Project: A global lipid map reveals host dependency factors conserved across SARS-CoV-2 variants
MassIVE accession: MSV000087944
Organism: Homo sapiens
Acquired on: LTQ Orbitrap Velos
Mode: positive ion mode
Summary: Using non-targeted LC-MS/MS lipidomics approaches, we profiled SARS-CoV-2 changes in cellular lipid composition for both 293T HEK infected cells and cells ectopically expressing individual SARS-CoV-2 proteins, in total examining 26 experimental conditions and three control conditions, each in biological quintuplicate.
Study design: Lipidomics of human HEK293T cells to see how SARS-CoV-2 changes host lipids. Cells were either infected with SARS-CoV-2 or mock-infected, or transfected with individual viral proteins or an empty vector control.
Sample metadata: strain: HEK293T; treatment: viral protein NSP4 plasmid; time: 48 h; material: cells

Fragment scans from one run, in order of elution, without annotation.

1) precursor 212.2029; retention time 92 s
top (> 60 %): 86.0756 195.1803. high (25–60 %): 97.1357 178.2211. mid (5–25 %): 114.1267 176.7866.

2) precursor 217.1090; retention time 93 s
top (> 60 %): 173.1143 199.0988. high (25–60 %): 155.0576. mid (5–25 %): 129.0909 147.1264 158.0190. low (≤ 5 %): 129.9999 137.1021 145.1055.

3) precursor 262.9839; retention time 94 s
top (> 60 %): 105.1263. high (25–60 %): 151.0197 217.2040 221.1432. mid (5–25 %): 147.1196 149.9355 205.1780.

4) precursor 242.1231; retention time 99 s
top (> 60 %): 225.2447. high (25–60 %): 183.1896. mid (5–25 %): 80.9773 182.0894 207.1758.

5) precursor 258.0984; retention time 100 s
top (> 60 %): 258.0967. low (≤ 5 %): 96.9079 144.9026 196.0049 221.7523 236.7725.

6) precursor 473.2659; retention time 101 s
top (> 60 %): 341.1728 357.3025 401.0896 414.8376 428.9651. high (25–60 %): 296.9846 323.1383 339.2164 391.2017 444.6991. mid (5–25 %): 165.1379 269.1425 387.9268 388.9959 406.1895 429.9827 430.7645. low (≤ 5 %): 411.3596.

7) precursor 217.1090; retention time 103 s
top (> 60 %): 155.0681 173.0881 199.0705. mid (5–25 %): 111.1280 130.0234 158.0654 189.1717. low (≤ 5 %): 129.0634 136.9666.

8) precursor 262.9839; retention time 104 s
top (> 60 %): 105.0810 245.1594. mid (5–25 %): 80.9922 87.0103 181.0787 188.9579 217.1629 220.2582.

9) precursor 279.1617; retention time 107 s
top (> 60 %): 205.1240. high (25–60 %): 261.2743. mid (5–25 %): 149.0912 219.7646 221.0582. low (≤ 5 %): 123.1079 181.1794 201.0472 203.1140 204.0581 218.9983 249.7771 251.0326.

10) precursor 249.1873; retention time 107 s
top (> 60 %): 161.0965. high (25–60 %): 118.0785. mid (5–25 %): 104.9921 105.9764 121.0985 133.0727 163.9062 176.1196 192.8033 198.9865 204.9769 208.7558.

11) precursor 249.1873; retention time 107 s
top (> 60 %): 161.1514 176.1217. mid (5–25 %): 118.1003 133.0461 135.1242 175.1830. low (≤ 5 %): 173.2133.

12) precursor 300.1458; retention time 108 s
top (> 60 %): 199.1495 282.3128 283.2170. high (25–60 %): 155.1262 221.2506 237.0740 254.0788. mid (5–25 %): 66.9707 136.1051 151.1847 227.2629 233.0982 241.0894 278.1429.
